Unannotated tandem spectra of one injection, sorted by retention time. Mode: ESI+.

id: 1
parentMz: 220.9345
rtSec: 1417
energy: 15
mz_values: [110.1290, 111.8910, 132.9010, 132.9072, 133.9132, 134.9117, 138.9307, 149.0538, 150.9154, 151.9199, 168.9243, 169.9312, 177.0484, 183.0892, 194.9929, 199.0477]
intensity_values: [49, 67, 100, 79, 61, 31, 27, 42, 33, 45, 34, 30, 36, 45, 40, 60]

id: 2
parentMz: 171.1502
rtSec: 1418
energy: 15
mz_values: [138.9508, 138.9546, 143.0746, 149.4584]
intensity_values: [25, 100, 20, 22]

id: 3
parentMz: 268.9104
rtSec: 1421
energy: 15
mz_values: [112.9027, 118.9227, 134.0173, 135.0013, 138.9102, 143.0632, 148.9181, 150.9124, 158.9285, 159.8767, 160.0767, 162.9114, 163.9200, 181.9220, 192.8722, 206.9032, 209.8719, 210.8803, 212.8713, 226.9054, 230.8788, 264.3290]
intensity_values: [28, 32, 44, 50, 24, 38, 49, 29, 24, 26, 39, 44, 35, 31, 88, 22, 22, 100, 99, 26, 43, 24]

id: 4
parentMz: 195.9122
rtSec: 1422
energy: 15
mz_values: [120.9534, 130.9062, 132.9013, 132.9571, 156.9602, 156.9748, 156.9799, 158.9633, 165.0719]
intensity_values: [55, 55, 55, 85, 76, 67, 100, 75, 47]

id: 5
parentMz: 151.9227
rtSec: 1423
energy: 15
mz_values: [118.9211, 141.0523]
intensity_values: [100, 83]

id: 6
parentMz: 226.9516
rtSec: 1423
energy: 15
mz_values: [111.8925, 116.9077, 118.9199, 118.9617, 132.9066, 133.9106, 133.9160, 139.0869, 149.9072, 150.9135, 150.9193, 155.8568, 160.9118, 166.9343, 168.9212, 176.8987, 184.0941, 190.9310, 192.9408, 192.9821, 199.0838, 209.8682]
intensity_values: [12, 18, 19, 15, 37, 39, 22, 20, 100, 42, 59, 19, 15, 14, 15, 13, 12, 21, 17, 15, 17, 16]

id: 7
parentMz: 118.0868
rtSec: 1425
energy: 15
mz_values: [109.5427, 110.2019, 113.0117, 118.0884]
intensity_values: [77, 91, 71, 100]

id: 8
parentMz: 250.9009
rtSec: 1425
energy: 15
mz_values: [115.8852, 116.9053, 130.9075, 132.9056, 133.9138, 134.8951, 146.9270, 149.8716, 150.9182, 151.9115, 151.9204, 151.9249, 158.8888, 176.8988, 178.9095, 185.9288, 188.8752, 194.9103, 200.9262, 214.9209, 214.9263, 220.1293]
intensity_values: [13, 12, 13, 100, 18, 16, 15, 24, 13, 15, 17, 79, 22, 24, 49, 12, 18, 37, 17, 17, 20, 16]

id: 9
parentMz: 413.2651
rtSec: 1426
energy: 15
mz_values: [162.9425, 172.8900, 204.8325, 206.9063, 237.2297, 244.7786, 260.7789, 264.7989, 265.8052, 267.8099, 268.8338, 282.8112, 283.8155, 292.7952, 301.6939, 301.8232, 313.7982, 329.7999, 339.8333, 341.8209, 345.8299, 413.2623]
intensity_values: [77, 27, 24, 22, 23, 23, 38, 29, 100, 28, 39, 35, 45, 27, 23, 31, 65, 27, 23, 31, 24, 45]

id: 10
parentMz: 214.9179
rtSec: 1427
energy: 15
mz_values: [133.9114, 134.8983, 140.9076, 140.9211, 145.0975, 147.9965, 149.9090, 150.9176, 151.9218, 160.9247, 197.0834, 200.8922, 202.0802, 204.8324]
intensity_values: [36, 25, 46, 39, 88, 37, 100, 86, 56, 26, 26, 35, 39, 26]

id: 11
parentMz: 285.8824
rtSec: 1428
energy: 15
mz_values: [131.0487, 132.9042, 134.9427, 172.8638, 192.8682, 206.0688, 207.8806, 207.9010, 209.8728, 210.1318, 210.8710, 210.8777, 211.8763, 225.1086, 227.8842, 227.8912, 229.8829, 230.9068, 234.8990, 246.8723, 250.8993, 281.7767]
intensity_values: [11, 6, 5, 11, 9, 13, 6, 6, 100, 7, 6, 32, 9, 5, 26, 6, 5, 5, 6, 6, 8, 5]

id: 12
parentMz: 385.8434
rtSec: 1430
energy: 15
mz_values: [130.9038, 137.0685, 202.9214, 207.9011, 214.0019, 216.9406, 225.0693, 251.8558, 265.7923, 267.8023, 267.8127, 271.8480, 278.8307, 280.8033, 311.8415, 312.8033, 324.8764, 326.8004, 328.8797, 328.8927, 339.8269, 342.8008]
intensity_values: [100, 71, 67, 55, 79, 60, 67, 76, 71, 76, 52, 64, 57, 76, 74, 76, 76, 100, 95, 57, 86, 60]

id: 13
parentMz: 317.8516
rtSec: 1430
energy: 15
mz_values: [136.8794, 138.1042, 144.8653, 158.9263, 173.8353, 188.8562, 188.8606, 191.8571, 194.8703, 204.8337, 209.0118, 218.8719, 222.8453, 241.9034, 247.8216, 256.8821, 258.8281, 259.8611, 262.8607, 270.8396, 282.1891, 295.8312]
intensity_values: [41, 62, 36, 75, 32, 75, 48, 32, 45, 62, 100, 46, 46, 70, 50, 34, 39, 91, 64, 41, 34, 39]

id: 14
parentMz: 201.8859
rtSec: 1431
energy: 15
mz_values: [131.0826, 132.9042, 145.9079, 149.9070, 150.9128, 174.9190, 186.8423]
intensity_values: [49, 34, 17, 100, 38, 26, 17]

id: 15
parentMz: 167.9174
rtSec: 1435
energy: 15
mz_values: [112.9586, 126.0547, 134.9402, 138.9845, 152.0628]
intensity_values: [70, 52, 56, 74, 100]

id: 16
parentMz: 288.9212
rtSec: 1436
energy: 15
mz_values: [113.9125, 118.9224, 146.1047, 172.8635, 173.8658, 173.8736, 181.1054, 181.1606, 194.8719, 209.8745, 210.8924, 212.8707, 218.9429, 224.9146, 225.2431, 229.8773, 230.9084, 232.8272, 246.0319, 249.8654, 274.8435, 280.2722]
intensity_values: [79, 83, 39, 90, 42, 55, 32, 61, 32, 100, 62, 87, 49, 32, 40, 39, 39, 47, 42, 32, 34, 40]

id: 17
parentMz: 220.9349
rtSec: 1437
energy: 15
mz_values: [119.9218, 130.9092, 132.9047, 133.9114, 142.9116, 144.0747, 151.0344, 162.9100, 164.9850, 178.0769]
intensity_values: [46, 40, 100, 98, 33, 37, 40, 33, 56, 31]

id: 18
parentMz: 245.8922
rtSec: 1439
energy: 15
mz_values: [129.0679, 130.9113, 132.9037, 134.8970, 136.9060, 149.9039, 149.9095, 149.9277, 150.9195, 155.8616, 171.8625, 183.9202, 187.9074, 188.8598, 189.8858, 197.0210, 198.9299, 200.9428, 210.8723, 222.8241, 231.1427, 233.1173]
intensity_values: [27, 100, 77, 35, 30, 46, 54, 53, 37, 25, 25, 37, 25, 30, 25, 65, 57, 38, 23, 38, 30, 80]

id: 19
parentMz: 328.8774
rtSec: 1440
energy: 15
mz_values: [180.8558, 184.9442, 194.7696, 194.8703, 196.9370, 209.8784, 214.8820, 231.8204, 249.8274, 256.8242, 261.0638, 267.8437, 268.1806, 269.8374, 270.8512, 271.8530, 279.8735, 287.8423, 287.8483, 290.8408, 291.8604, 294.8741]
intensity_values: [67, 42, 37, 44, 52, 54, 39, 46, 52, 43, 41, 100, 46, 35, 57, 59, 44, 46, 96, 65, 65, 35]

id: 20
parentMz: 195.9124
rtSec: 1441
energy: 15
mz_values: [124.8964, 124.9492, 132.9017, 132.9067, 133.9105, 138.8648, 138.9292, 138.9522, 138.9685, 139.8686, 140.9616, 150.9491, 152.0595, 156.9782, 176.9365]
intensity_values: [47, 49, 42, 58, 69, 53, 56, 100, 69, 53, 53, 58, 44, 92, 81]

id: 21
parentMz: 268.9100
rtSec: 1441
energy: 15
mz_values: [116.9346, 122.9501, 131.9034, 135.0012, 143.9854, 170.2178, 171.8540, 171.8632, 190.8247, 191.8570, 192.8691, 206.9410, 207.8633, 209.8702, 209.8745, 210.8763, 211.0929, 212.8842, 217.8784, 220.8779, 229.8918, 231.8923]
intensity_values: [66, 25, 26, 25, 27, 23, 23, 36, 36, 35, 100, 31, 24, 28, 34, 83, 32, 25, 26, 23, 47, 31]

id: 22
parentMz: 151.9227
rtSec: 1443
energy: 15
mz_values: [116.9341]
intensity_values: [100]

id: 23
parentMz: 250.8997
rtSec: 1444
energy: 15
mz_values: [131.8619, 132.9020, 132.9066, 133.9090, 135.9081, 150.9066, 150.9196, 158.9164, 164.9288, 169.1653, 176.8965, 189.8447, 190.9077, 191.8596, 191.9294, 194.9054, 208.9389, 218.1784, 229.8196, 234.9463, 235.9253, 240.0895]
intensity_values: [12, 19, 100, 12, 27, 30, 14, 15, 14, 15, 12, 14, 14, 14, 13, 36, 32, 19, 24, 22, 17, 28]

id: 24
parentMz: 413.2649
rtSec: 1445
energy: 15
mz_values: [158.8944, 162.9394, 167.8264, 172.8986, 188.8361, 192.8801, 246.7930, 248.7990, 249.8378, 262.8004, 282.8005, 320.8321, 332.7555, 332.7676, 339.8372, 340.8010, 349.8289, 354.7679, 355.7647, 369.7672, 373.7700, 413.2654]
intensity_values: [54, 59, 46, 47, 41, 42, 47, 59, 97, 44, 37, 37, 39, 36, 41, 37, 42, 49, 41, 39, 39, 100]

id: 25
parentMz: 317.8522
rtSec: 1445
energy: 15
mz_values: [116.9298, 124.8766, 132.9065, 149.0246, 160.9579, 172.8660, 184.8867, 189.0913, 192.8254, 212.0542, 212.8844, 216.8538, 226.8961, 232.0872, 232.8265, 233.8341, 234.8274, 243.2014, 260.8635, 270.8472, 292.8473, 302.1081]
intensity_values: [73, 63, 77, 63, 57, 50, 50, 70, 73, 57, 80, 73, 100, 53, 50, 50, 53, 93, 73, 63, 63, 57]

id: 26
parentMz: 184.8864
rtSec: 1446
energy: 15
mz_values: [104.9568, 111.8939, 116.0515, 120.9557, 121.9552, 132.9025, 138.9539, 141.0712, 154.9575]
intensity_values: [86, 47, 42, 67, 55, 72, 78, 100, 49]

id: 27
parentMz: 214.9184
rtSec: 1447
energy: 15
mz_values: [122.9998, 124.9648, 130.9311, 132.9037, 133.9139, 136.9042, 139.1695, 141.1280, 146.9243, 151.9241, 152.9238, 167.9220, 171.9432, 174.1829, 202.8470, 203.0780]
intensity_values: [100, 47, 56, 56, 63, 56, 91, 89, 81, 39, 77, 42, 67, 56, 97, 100]

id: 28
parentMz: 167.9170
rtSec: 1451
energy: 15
mz_values: [122.9551, 139.0843, 152.0614, 166.0759]
intensity_values: [56, 60, 64, 100]

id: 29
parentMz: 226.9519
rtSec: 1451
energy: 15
mz_values: [128.8951, 130.9108, 132.9056, 134.8997, 149.9052, 149.9116, 151.0927, 156.8874, 164.9839, 167.9171, 167.9226, 169.8704, 178.9073, 185.9338, 190.9355, 194.9058, 216.0936]
intensity_values: [12, 12, 55, 19, 100, 18, 22, 27, 9, 30, 21, 11, 20, 9, 20, 27, 9]

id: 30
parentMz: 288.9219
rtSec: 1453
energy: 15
mz_values: [114.8805, 120.8796, 147.9938, 162.0533, 178.8557, 180.9810, 184.8053, 184.8847, 202.8959, 209.8765, 210.8262, 211.8672, 211.8747, 229.8688, 232.8712, 243.9279, 247.8913, 249.9010, 250.9098, 251.8996, 251.9963, 268.8223]
intensity_values: [39, 40, 35, 34, 28, 62, 55, 54, 32, 100, 42, 58, 41, 32, 31, 34, 30, 61, 31, 35, 31, 42]

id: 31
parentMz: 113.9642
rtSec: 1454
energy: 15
mz_values: [112.9890]
intensity_values: [100]

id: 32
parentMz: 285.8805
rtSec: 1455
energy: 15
mz_values: [113.9104, 128.8986, 155.9030, 172.8631, 174.0904, 204.8348, 207.8790, 209.8728, 210.1692, 210.2359, 211.8680, 212.8660, 216.8744, 224.8598, 227.8837, 227.8913, 232.8324, 233.8286, 245.9014, 250.9001, 252.9696, 270.9777]
intensity_values: [6, 6, 6, 7, 8, 6, 5, 100, 5, 7, 19, 8, 6, 8, 34, 5, 6, 6, 6, 17, 6, 8]

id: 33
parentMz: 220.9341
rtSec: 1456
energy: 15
mz_values: [109.9673, 119.0498, 129.0635, 129.9030, 130.9081, 131.9169, 132.9034, 133.9112, 134.9101, 134.9460, 135.9077, 141.9211, 147.9096, 148.9306, 150.0351, 150.9142, 154.1017, 160.9423, 162.9532, 165.9230, 167.1592, 207.0322]
intensity_values: [16, 17, 23, 23, 17, 20, 38, 100, 25, 48, 18, 31, 39, 17, 24, 20, 44, 29, 35, 38, 33, 24]

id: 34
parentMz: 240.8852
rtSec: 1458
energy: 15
mz_values: [120.9525, 136.8996, 141.9192, 151.9183, 156.8929, 167.9229, 168.9272, 171.9502, 172.8584, 173.1218, 174.8583, 174.9407, 184.0743, 185.9130, 190.8760, 190.9299, 205.8641, 224.0781, 226.9260, 236.8017]
intensity_values: [100, 47, 42, 32, 28, 28, 26, 34, 34, 34, 62, 26, 40, 26, 40, 36, 53, 53, 60, 32]

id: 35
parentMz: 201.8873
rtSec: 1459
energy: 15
mz_values: [106.9457, 106.9772, 117.0528, 123.9083, 134.9056, 138.9635, 139.9675, 141.0316, 144.9068, 147.0950, 149.9039, 149.9086, 156.9321, 157.1046, 167.9179, 185.0037, 185.9294]
intensity_values: [59, 75, 65, 63, 37, 56, 59, 37, 49, 37, 19, 59, 39, 34, 37, 63, 100]

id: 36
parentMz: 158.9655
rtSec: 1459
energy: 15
mz_values: [100.9324, 105.0685, 114.0925, 114.9286, 114.9616]
intensity_values: [99, 79, 62, 100, 71]

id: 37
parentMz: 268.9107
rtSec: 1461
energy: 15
mz_values: [105.8598, 112.9035, 120.9076, 128.8990, 132.9042, 144.1721, 151.0244, 156.8890, 165.8880, 168.9243, 176.1543, 184.8811, 186.8570, 204.8996, 206.8994, 210.8824, 212.8852, 224.9106, 225.1053, 228.8911, 236.9186, 249.8828]
intensity_values: [22, 36, 28, 43, 54, 29, 25, 24, 34, 26, 41, 24, 35, 39, 46, 100, 45, 41, 29, 40, 25, 26]

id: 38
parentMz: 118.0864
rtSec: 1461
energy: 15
mz_values: [118.0858]
intensity_values: [100]

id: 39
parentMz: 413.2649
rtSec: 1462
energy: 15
mz_values: [171.8112, 188.8914, 219.9018, 228.8459, 246.8857, 249.8344, 264.7990, 265.8169, 267.8098, 279.8663, 282.8173, 291.8412, 301.1443, 301.3108, 304.7564, 312.0823, 324.9479, 340.8130, 351.8007, 356.3257, 379.8544, 413.2628]
intensity_values: [28, 51, 40, 30, 34, 70, 84, 36, 100, 70, 69, 42, 34, 60, 43, 51, 88, 30, 34, 57, 36, 70]

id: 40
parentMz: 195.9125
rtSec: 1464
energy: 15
mz_values: [102.9424, 107.0513, 113.9081, 116.9323, 118.9210, 120.9533, 127.0511, 128.9105, 132.9068, 136.8945, 138.9709, 150.9205, 153.8591, 155.0636]
intensity_values: [51, 98, 40, 40, 80, 46, 36, 100, 64, 69, 42, 40, 100, 31]

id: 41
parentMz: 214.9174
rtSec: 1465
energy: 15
mz_values: [115.0399, 116.9323, 123.9584, 131.8993, 132.9017, 133.9107, 134.9036, 140.9171, 143.8592, 151.9217, 153.9086, 156.8907, 158.1732, 169.9342, 174.0760, 176.8941, 186.0728, 198.1148, 204.9910]
intensity_values: [95, 46, 41, 37, 58, 100, 100, 87, 46, 37, 78, 41, 63, 73, 46, 78, 56, 80, 54]

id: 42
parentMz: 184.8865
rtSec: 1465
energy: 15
mz_values: [100.9566, 128.8955, 140.9672, 156.9610, 167.9216]
intensity_values: [46, 54, 86, 100, 66]

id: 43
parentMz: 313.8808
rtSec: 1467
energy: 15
mz_values: [118.9212, 128.9114, 129.8632, 142.9043, 143.8950, 158.0885, 172.8607, 187.8265, 187.8355, 190.8386, 195.8878, 209.8743, 216.1301, 217.8686, 226.8427, 227.8979, 229.8818, 232.8616, 233.8440, 236.8399, 258.0848, 273.8710]
intensity_values: [21, 26, 21, 30, 16, 32, 17, 17, 18, 17, 21, 100, 41, 19, 17, 30, 37, 34, 17, 19, 21, 28]

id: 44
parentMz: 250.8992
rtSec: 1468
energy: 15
mz_values: [113.8731, 119.0348, 128.9084, 132.9021, 134.9124, 134.9216, 140.9152, 146.9219, 149.9064, 149.9122, 150.9151, 151.9218, 161.9072, 161.9175, 167.9230, 168.9186, 172.8718, 174.9027, 181.9206, 192.8897, 192.9150, 208.0995]
intensity_values: [35, 100, 47, 29, 55, 29, 35, 37, 29, 29, 41, 88, 31, 29, 73, 76, 41, 29, 27, 29, 35, 51]

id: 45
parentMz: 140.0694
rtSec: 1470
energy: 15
mz_values: [100.4119]
intensity_values: [100]

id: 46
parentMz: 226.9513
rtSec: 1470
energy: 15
mz_values: [109.9039, 130.9025, 132.9024, 132.9057, 133.9037, 133.9089, 140.9101, 148.9215, 149.9018, 149.9059, 150.9121, 151.9167, 156.8896, 167.9168, 168.9272, 170.9335, 176.8945, 186.1320, 189.0544, 190.9367, 190.9983, 215.0839]
intensity_values: [12, 11, 44, 100, 11, 13, 13, 36, 15, 50, 25, 14, 23, 38, 12, 14, 11, 17, 23, 16, 12, 18]

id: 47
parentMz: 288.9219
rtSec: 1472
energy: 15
mz_values: [112.1120, 125.1655, 127.8901, 129.0178, 138.8821, 162.9047, 172.1265, 185.9083, 193.8678, 202.8959, 203.9463, 209.8761, 210.8834, 211.8685, 211.8743, 225.8802, 227.8871, 232.8295, 233.8587, 238.8752, 252.8950, 273.8908]
intensity_values: [90, 45, 55, 49, 49, 55, 82, 53, 53, 47, 100, 98, 45, 95, 69, 65, 88, 80, 45, 51, 47, 63]

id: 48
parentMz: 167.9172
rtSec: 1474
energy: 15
mz_values: [104.9613, 126.9492, 153.1062, 164.6990]
intensity_values: [55, 100, 44, 75]

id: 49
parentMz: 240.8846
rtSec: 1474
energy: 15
mz_values: [113.9396, 113.9665, 133.9026, 138.9134, 142.8965, 156.0893, 172.8625, 184.8848, 187.8835, 192.9461, 197.9823, 205.8358, 222.9159]
intensity_values: [32, 29, 25, 27, 50, 61, 100, 93, 39, 29, 27, 38, 27]

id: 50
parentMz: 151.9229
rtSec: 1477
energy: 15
mz_values: [116.8307, 117.9353, 134.5345, 140.2400, 144.0614]
intensity_values: [75, 31, 83, 100, 60]

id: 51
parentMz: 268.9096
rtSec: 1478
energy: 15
mz_values: [112.9026, 116.9464, 132.9077, 135.0024, 171.8594, 175.1272, 182.9408, 185.9167, 186.9039, 190.8880, 205.8612, 206.8994, 209.8757, 209.8942, 210.1191, 210.8774, 210.8960, 212.8716, 224.9054, 226.1443, 232.9376, 233.8598]
intensity_values: [84, 57, 78, 53, 100, 58, 60, 44, 49, 44, 67, 53, 76, 73, 62, 89, 56, 69, 44, 98, 42, 69]

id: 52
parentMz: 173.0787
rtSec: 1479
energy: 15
mz_values: [112.9562, 120.9531, 122.0613, 129.0696, 138.9485, 138.9525, 138.9642, 147.0674, 156.9641, 157.0772]
intensity_values: [94, 83, 97, 60, 65, 26, 51, 54, 100, 46]

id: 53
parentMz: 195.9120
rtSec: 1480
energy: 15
mz_values: [107.0484, 108.0558, 114.9954, 120.9556, 130.0624, 135.9163, 138.9532, 140.9122, 140.9619, 141.9048, 151.0524, 162.0516, 163.9143, 172.8840, 188.0275]
intensity_values: [48, 48, 62, 48, 66, 69, 83, 52, 69, 69, 62, 66, 100, 66, 83]

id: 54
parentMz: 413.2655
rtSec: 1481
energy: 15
mz_values: [143.0323, 188.8042, 189.0265, 214.9236, 215.7932, 229.0310, 232.7945, 234.8445, 246.8273, 258.7771, 265.8075, 278.7989, 289.8168, 318.2106, 336.8110, 339.7690, 367.7534, 379.4554, 387.1224, 398.1866, 398.8446, 413.2627]
intensity_values: [34, 40, 50, 38, 40, 45, 38, 52, 43, 34, 100, 41, 40, 48, 36, 43, 47, 48, 41, 36, 53, 60]

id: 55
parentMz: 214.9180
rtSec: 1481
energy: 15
mz_values: [109.8707, 116.9346, 119.0617, 123.8985, 134.9021, 134.9073, 149.9037, 156.0650, 156.0880, 167.9216, 180.9211, 201.0441]
intensity_values: [35, 51, 37, 29, 39, 33, 48, 29, 100, 35, 38, 62]

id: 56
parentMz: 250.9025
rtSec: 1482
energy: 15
mz_values: [116.9344, 117.0670, 117.9294, 118.9240, 149.9059, 149.9115, 151.9227, 152.9346, 157.8597, 158.9304, 161.9058, 168.9294, 174.9681, 176.8997, 178.9104, 181.0624, 188.9183, 192.9340, 194.9099, 194.9436]
intensity_values: [44, 33, 37, 100, 82, 12, 56, 40, 26, 37, 37, 26, 39, 91, 96, 81, 25, 35, 74, 42]

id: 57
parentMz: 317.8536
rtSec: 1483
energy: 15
mz_values: [132.9067, 144.0829, 168.9249, 171.8570, 171.8742, 172.8867, 187.8688, 188.8573, 188.8641, 195.1163, 207.8806, 213.8911, 229.8273, 230.8459, 232.9097, 248.8817, 261.8660, 263.8010, 265.8456, 271.8282, 285.8451, 299.9746]
intensity_values: [68, 61, 45, 36, 50, 52, 43, 43, 34, 45, 41, 66, 52, 100, 59, 70, 43, 52, 45, 55, 57, 91]

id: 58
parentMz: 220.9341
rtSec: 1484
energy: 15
mz_values: [103.0536, 111.9572, 125.0787, 128.0647, 131.9183, 132.9025, 133.9138, 138.9092, 140.9133, 148.9177, 149.9061, 151.0319, 151.9226, 154.9003, 166.0276, 187.1052, 191.0013, 205.1810, 213.8103]
intensity_values: [33, 35, 46, 30, 32, 100, 28, 37, 69, 46, 42, 26, 65, 46, 26, 46, 28, 72, 26]

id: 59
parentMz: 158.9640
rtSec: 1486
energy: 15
mz_values: [116.9748]
intensity_values: [100]

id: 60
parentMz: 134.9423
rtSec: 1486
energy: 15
mz_values: [134.9459]
intensity_values: [100]

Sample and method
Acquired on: Waters SYNAPT G2-S
